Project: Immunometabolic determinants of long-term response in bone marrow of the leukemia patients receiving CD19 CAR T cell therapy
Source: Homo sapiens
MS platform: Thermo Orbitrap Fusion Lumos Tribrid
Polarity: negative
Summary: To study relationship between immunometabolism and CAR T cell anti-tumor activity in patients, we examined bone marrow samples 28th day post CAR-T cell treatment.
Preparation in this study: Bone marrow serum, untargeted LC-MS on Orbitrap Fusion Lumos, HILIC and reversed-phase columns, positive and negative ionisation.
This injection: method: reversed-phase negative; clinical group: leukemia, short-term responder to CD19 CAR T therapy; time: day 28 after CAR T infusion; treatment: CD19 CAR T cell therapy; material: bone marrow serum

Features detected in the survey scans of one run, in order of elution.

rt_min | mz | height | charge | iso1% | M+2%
3.67 | 450.9534 | 8.6e5 | 1 | 23 | 60
3.67 | 433.0256 | 7.3e5 | - | - | -
3.67 | 408.0219 | 7.3e5 | 1 | 19 | 12
3.67 | 432.0260 | 6.9e5 | - | - | -
3.67 | 113.0244 | 6.1e5 | 1 | 10 | -
3.67 | 502.0087 | 5.6e5 | 1 | 22 | -
3.67 | 456.0464 | 4.9e5 | 1 | 19 | -
3.67 | 423.9926 | 4.6e5 | - | - | -
3.67 | 460.9822 | 4.4e5 | - | - | -
3.67 | 416.0581 | 4.2e5 | 1 | 17 | -
3.67 | 410.0410 | 3.9e5 | 1 | 17 | -
3.67 | 520.9931 | 3.8e5 | 1 | 34 | -
3.67 | 462.0634 | 3.6e5 | 1 | 22 | -
3.67 | 737.0936 | 3.5e5 | 1 | 47 | 21
3.67 | 440.0813 | 3.5e5 | 1 | 23 | -
3.67 | 442.0576 | 3.3e5 | 1 | 20 | -
3.67 | 691.1385 | 3.1e5 | 1 | 27 | -
3.67 | 578.9439 | 2.5e5 | - | - | -
3.67 | 677.1415 | 2.5e5 | 1 | 33 | -
3.67 | 467.0160 | 2.3e5 | 1 | 29 | 80
3.67 | 742.0723 | 2.3e5 | - | - | -
3.67 | 446.0379 | 2.2e5 | 1 | 24 | -
3.67 | 742.1112 | 2.2e5 | - | - | -
3.67 | 415.9845 | 2.1e5 | 1 | 22 | 53
3.67 | 697.1485 | 1.9e5 | 1 | 28 | -
3.68 | 175.0248 | 1.2e6 | 1 | 6 | -
3.68 | 715.1116 | 6.4e5 | 1 | 50 | 81
3.68 | 743.1528 | 4.1e5 | 1 | 26 | -
3.68 | 1024.1954 | 3.2e5 | 1 | 50 | 24
3.68 | 482.0223 | 3.1e5 | 1 | 27 | -
3.68 | 1024.2441 | 2.7e5 | 1 | 53 | -
3.68 | 362.0648 | 2.7e5 | 1 | 18 | 36
3.68 | 389.0840 | 2.2e5 | - | - | -
3.69 | 737.1366 | 2.9e5 | 1 | 37 | -
3.69 | 416.0838 | 2.1e5 | - | - | -
3.69 | 178.2959 | 2.1e5 | - | - | -
3.70 | 384.0468 | 8.2e5 | 1 | 18 | 33
3.72 | 569.9958 | 2.2e5 | 1 | 27 | -
3.74 | 121.0445 | 3.3e5 | - | - | -
3.81 | 165.0418 | 9.9e5 | 1 | 6 | -
3.85 | 365.1356 | 2.6e5 | 1 | 21 | -
3.88 | 115.0401 | 2.9e5 | - | - | -
3.89 | 205.8398 | 5.2e5 | - | - | -
3.89 | 160.8422 | 5.1e5 | - | - | -
3.89 | 207.8368 | 5.0e5 | - | - | -
3.89 | 162.8392 | 4.9e5 | - | - | -
3.89 | 197.8082 | 4.7e5 | - | - | -
3.89 | 195.8111 | 3.9e5 | - | - | -
3.89 | 255.8223 | 3.3e5 | - | - | -
3.89 | 199.8050 | 2.2e5 | - | - | -
3.93 | 334.9115 | 2.3e5 | 1 | 11 | -
3.95 | 215.8685 | 3.7e5 | - | - | -
3.96 | 217.8656 | 2.3e5 | - | - | -
3.99 | 219.8456 | 2.8e5 | - | - | -
3.99 | 221.8426 | 1.9e5 | - | - | -
4.03 | 183.0275 | 2.1e5 | - | - | -
4.04 | 268.9783 | 2.7e5 | 1 | 10 | 10
4.15 | 117.0557 | 2.4e5 | - | - | -
4.16 | 165.0751 | 1.1e6 | 1 | 9 | -
4.16 | 233.0626 | 4.6e5 | 1 | 11 | -
4.16 | 232.0592 | 4.2e5 | - | - | -
4.16 | 295.0331 | 3.1e5 | - | - | -
4.16 | 310.0013 | 2.7e5 | - | - | -
4.16 | 506.0744 | 2.2e5 | - | - | -
4.17 | 438.0873 | 9.4e5 | - | - | -
4.17 | 439.0902 | 6.7e5 | - | - | -
4.17 | 293.0142 | 5.0e5 | 1 | 9 | 7
4.17 | 430.0772 | 4.4e5 | - | - | -
4.17 | 292.0109 | 3.9e5 | - | - | -
4.17 | 291.0184 | 3.8e5 | 1 | 17 | -
4.17 | 437.0842 | 3.8e5 | - | - | -
4.17 | 311.0055 | 3.6e5 | 1 | 8 | 13
4.17 | 273.0077 | 3.4e5 | 1 | 10 | -
4.17 | 317.0169 | 3.1e5 | - | - | -
4.17 | 272.0044 | 2.9e5 | - | - | -
4.17 | 387.0007 | 2.9e5 | - | - | -
4.17 | 367.9925 | 2.8e5 | - | - | -
4.17 | 294.0298 | 2.5e5 | - | - | -
4.17 | 475.0768 | 2.2e5 | - | - | -
4.17 | 431.0814 | 2.1e5 | 1 | 44 | 25
4.18 | 429.0723 | 4.1e5 | - | - | -
4.18 | 121.0444 | 3.1e5 | - | - | -
4.18 | 290.0152 | 2.9e5 | - | - | -
4.19 | 164.0718 | 9.6e5 | - | - | -
4.19 | 368.9955 | 3.8e5 | - | - | -
4.19 | 316.0149 | 2.6e5 | - | - | -
4.19 | 385.9976 | 2.2e5 | - | - | -
4.20 | 308.9846 | 2.0e5 | - | - | -
4.33 | 165.0418 | 1.1e6 | 1 | 6 | -
4.33 | 116.9473 | 2.4e5 | - | - | -
4.40 | 121.0444 | 2.9e5 | - | - | -
4.44 | 121.0444 | 3.0e5 | 1 | 7 | -
4.61 | 121.0445 | 2.9e5 | - | - | -
4.71 | 195.8112 | 4.1e5 | - | - | -
4.72 | 197.8082 | 5.6e5 | - | - | -
4.72 | 207.8368 | 4.7e5 | - | - | -
4.72 | 205.8398 | 4.7e5 | - | - | -
4.72 | 199.8050 | 2.4e5 | - | - | -
4.73 | 315.8642 | 3.9e5 | - | - | -
4.74 | 188.9077 | 6.1e5 | - | - | -
4.74 | 144.9424 | 3.1e5 | - | - | -
4.74 | 328.8947 | 2.3e5 | - | - | -
4.76 | 121.0445 | 3.2e5 | - | - | -
4.77 | 215.8686 | 3.6e5 | - | - | -
4.88 | 352.8748 | 2.7e5 | 1 | 18 | -
4.91 | 121.0445 | 3.0e5 | - | - | -
4.95 | 376.9930 | 5.2e5 | 1 | 17 | 11
4.95 | 291.0424 | 4.4e5 | 1 | 12 | -
4.98 | 204.9812 | 4.9e5 | 1 | 8 | -
4.98 | 154.9467 | 3.7e5 | - | - | -
4.99 | 142.9466 | 5.6e5 | - | - | -
5.00 | 166.0510 | 1.0e6 | 1 | 9 | -
5.00 | 114.9517 | 9.5e5 | - | - | -
5.00 | 353.9407 | 4.5e5 | 1 | 13 | 10
5.00 | 278.8742 | 4.4e5 | - | - | -
5.02 | 196.9573 | 2.1e5 | - | - | -
5.05 | 209.0568 | 3.0e5 | - | - | -
5.08 | 200.9332 | 7.6e5 | - | - | -
5.08 | 121.0445 | 3.1e5 | - | - | -
5.08 | 164.0354 | 2.0e5 | - | - | -
5.09 | 217.8656 | 2.4e5 | - | - | -
5.12 | 196.9413 | 1.1e6 | - | - | -
5.13 | 190.9047 | 2.5e5 | - | - | -
5.14 | 236.0178 | 2.3e5 | - | - | -
5.15 | 121.0444 | 2.9e5 | - | - | -
5.19 | 121.0445 | 3.3e5 | - | - | -
5.20 | 355.0719 | 6.3e5 | 1 | 15 | -
5.21 | 451.1475 | 1.1e6 | 1 | 21 | -
5.25 | 248.9189 | 7.5e5 | - | - | -
5.25 | 202.9133 | 4.9e5 | - | - | -
5.25 | 225.8975 | 3.5e5 | - | - | -
5.25 | 334.9116 | 2.6e5 | 1 | 12 | -
5.25 | 171.9413 | 2.6e5 | - | - | -
5.26 | 197.9403 | 9.8e5 | - | - | -
5.26 | 199.9364 | 6.3e5 | - | - | -
5.26 | 266.9239 | 2.0e5 | - | - | -
5.30 | 309.1096 | 3.3e5 | 1 | 14 | -
5.32 | 121.0445 | 3.4e5 | - | - | -
5.32 | 301.0568 | 2.5e5 | - | - | -
5.36 | 529.1679 | 2.3e5 | 1 | 31 | -
5.39 | 212.0500 | 4.1e5 | - | - | -
5.39 | 329.0881 | 2.2e5 | - | - | -
5.39 | 256.0763 | 2.1e5 | - | - | -
5.41 | 147.0664 | 1.0e6 | 1 | 7 | -
5.41 | 398.1009 | 4.4e5 | 1 | 20 | -
5.41 | 252.0452 | 6.4e5 | 1 | 12 | -
5.41 | 496.0652 | 5.2e5 | 1 | 19 | -
5.41 | 536.0104 | 4.4e5 | 1 | 26 | 11
5.42 | 343.0678 | 8.5e5 | 1 | 17 | -
5.44 | 195.0531 | 1.0e6 | - | - | -
5.44 | 117.0560 | 3.3e5 | - | - | -
5.44 | 287.0782 | 2.3e5 | - | - | -
5.44 | 224.9891 | 2.1e5 | - | - | -
5.45 | 264.0001 | 8.0e5 | - | - | -
5.45 | 310.0060 | 5.0e5 | 1 | 11 | -
5.45 | 102.0564 | 5.0e5 | - | - | -
5.45 | 203.0760 | 4.6e5 | - | - | -
5.45 | 300.9902 | 3.7e5 | - | - | -
5.45 | 140.0722 | 3.6e5 | - | - | -
5.45 | 292.0426 | 2.4e5 | - | - | -
5.45 | 331.9879 | 2.3e5 | - | - | -
5.45 | 355.0908 | 2.2e5 | - | - | -
5.45 | 286.0254 | 2.0e5 | - | - | -
5.48 | 279.0987 | 8.0e5 | 1 | 15 | -
5.49 | 107.0376 | 6.9e5 | - | - | -
5.49 | 194.0460 | 5.0e5 | - | - | -
5.49 | 760.1883 | 2.8e5 | - | - | -
5.50 | 314.8918 | 6.5e5 | - | - | -
5.50 | 425.9847 | 5.7e5 | - | - | -
5.50 | 340.9840 | 5.1e5 | 1 | 16 | -
5.50 | 164.8362 | 4.0e5 | - | - | -
5.50 | 427.9814 | 3.7e5 | - | - | -
5.50 | 170.8334 | 2.8e5 | - | - | -
5.50 | 322.9236 | 2.4e5 | - | - | -
5.50 | 370.9088 | 2.3e5 | - | - | -
5.50 | 149.0483 | 2.0e5 | - | - | -
5.50 | 168.8364 | 2.0e5 | - | - | -
5.51 | 162.8392 | 1.3e6 | - | - | -
5.51 | 251.9948 | 1.1e6 | 1 | 8 | -
5.51 | 359.9709 | 7.9e5 | 1 | 13 | -
5.51 | 489.0090 | 7.5e5 | 1 | 27 | 11
5.51 | 309.9698 | 5.3e5 | - | - | -
5.51 | 498.9889 | 5.0e5 | 1 | 26 | -
5.51 | 320.9266 | 4.3e5 | - | - | -
5.51 | 204.8927 | 4.1e5 | - | - | -
5.51 | 560.9574 | 4.0e5 | 1 | 16 | -
5.51 | 287.9715 | 3.8e5 | - | - | -
5.51 | 277.9949 | 3.2e5 | - | - | -
5.51 | 409.0522 | 2.9e5 | 1 | 30 | -
5.51 | 730.0009 | 2.7e5 | - | - | -
5.51 | 714.0340 | 2.7e5 | 1 | 22 | -
5.51 | 134.0248 | 2.7e5 | - | - | -
5.51 | 188.0929 | 2.4e5 | - | - | -
5.51 | 674.0244 | 2.2e5 | - | - | -
5.51 | 179.8827 | 2.2e5 | - | - | -
5.51 | 301.9989 | 2.2e5 | - | - | -
5.51 | 343.9934 | 2.1e5 | - | - | -
5.51 | 392.9463 | 2.1e5 | - | - | -
5.52 | 568.9658 | 1.1e6 | 1 | 29 | 20
5.52 | 355.0896 | 9.0e5 | - | - | -
